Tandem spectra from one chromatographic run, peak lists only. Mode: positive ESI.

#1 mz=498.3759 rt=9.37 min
# m/z (Th)	rel. int.
103.052	64
121.066	52
129.065	227
137.041	680
138.038	96
139.054	49
163.057	131
205.095	80
207.115	1000
208.122	188
223.117	55
241.108	239
242.113	91
496.403	59

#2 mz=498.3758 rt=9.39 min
# m/z (Th)	rel. int.
121.014	44
127.056	39
129.070	494
130.073	47
135.024	47
137.043	718
139.035	95
207.116	1000
208.118	161
223.116	51
239.085	52
241.102	231
242.092	44
496.329	35

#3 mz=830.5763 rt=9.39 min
# m/z (Th)	rel. int.
288.164	53
306.170	42
316.159	64
334.145	61
334.177	76
352.175	51
658.441	71
710.526	42
770.492	47
770.559	143
771.556	57
828.570	39
828.626	49
830.577	1000

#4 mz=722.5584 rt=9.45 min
# m/z (Th)	rel. int.
175.071	63
216.145	72
217.119	96
234.152	225
244.135	87
246.144	77
250.147	66
262.143	211
272.133	120
288.125	105
290.140	253
308.154	1000
309.159	81
330.166	64

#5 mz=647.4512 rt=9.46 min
# m/z (Th)	rel. int.
163.151	87
193.046	105
195.061	92
211.061	663
212.068	101
215.050	148
363.185	88
474.296	90
475.302	414
476.311	92
535.329	139
587.427	325
588.432	208
647.450	1000

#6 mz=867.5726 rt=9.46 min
# m/z (Th)	rel. int.
142.031	256
166.030	207
168.067	1000
184.042	489
186.077	197
193.097	405
231.053	184
248.031	392
266.040	180
273.064	213
291.075	415
309.082	664
327.092	471
477.335	182

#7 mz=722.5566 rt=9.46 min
# m/z (Th)	rel. int.
175.076	191
216.132	139
234.145	251
244.131	267
246.149	139
248.135	159
261.217	121
262.144	582
272.118	144
288.124	132
290.130	278
308.147	1000
309.140	182
599.510	122

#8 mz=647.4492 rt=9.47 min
# m/z (Th)	rel. int.
163.148	189
187.079	154
211.058	277
255.213	108
363.181	312
475.252	114
475.302	336
476.306	217
535.276	141
535.322	305
537.353	182
587.421	313
605.427	139
647.449	1000

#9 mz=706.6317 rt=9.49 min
# m/z (Th)	rel. int.
184.073	294
279.227	69
309.092	84
392.322	78
447.370	75
482.278	72
539.315	61
563.493	89
594.398	116
595.410	87
611.496	65
612.512	62
703.463	69
706.626	1000

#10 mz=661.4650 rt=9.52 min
# m/z (Th)	rel. int.
135.113	65
137.136	68
177.162	77
288.119	81
434.252	65
509.454	319
510.458	76
546.374	249
547.383	227
563.505	111
658.493	1000
659.506	437
659.628	60
661.457	230

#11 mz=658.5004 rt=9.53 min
# m/z (Th)	rel. int.
225.091	26
320.103	23
370.249	28
416.249	45
432.235	75
433.244	47
434.247	155
544.364	202
545.363	80
546.375	293
547.383	104
548.388	42
656.484	401
658.502	1000

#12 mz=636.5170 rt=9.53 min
# m/z (Th)	rel. int.
163.109	229
190.120	139
192.140	354
220.097	532
236.128	351
262.105	807
263.110	143
264.123	1000
265.123	176
281.123	139
282.130	128
327.077	166
453.212	135
579.359	266

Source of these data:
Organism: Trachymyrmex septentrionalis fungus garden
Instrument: maXis
Preparation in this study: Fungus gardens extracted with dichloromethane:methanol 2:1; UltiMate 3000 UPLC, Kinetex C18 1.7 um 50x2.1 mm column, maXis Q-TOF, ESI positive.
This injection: method: reverse phase C18, ESI positive, maXis Q-TOF; extract: dichloromethane-methanol 2:1; latitude and longitude as deposited: 34.58 N, 78.45 W; material: fungus garden
Project: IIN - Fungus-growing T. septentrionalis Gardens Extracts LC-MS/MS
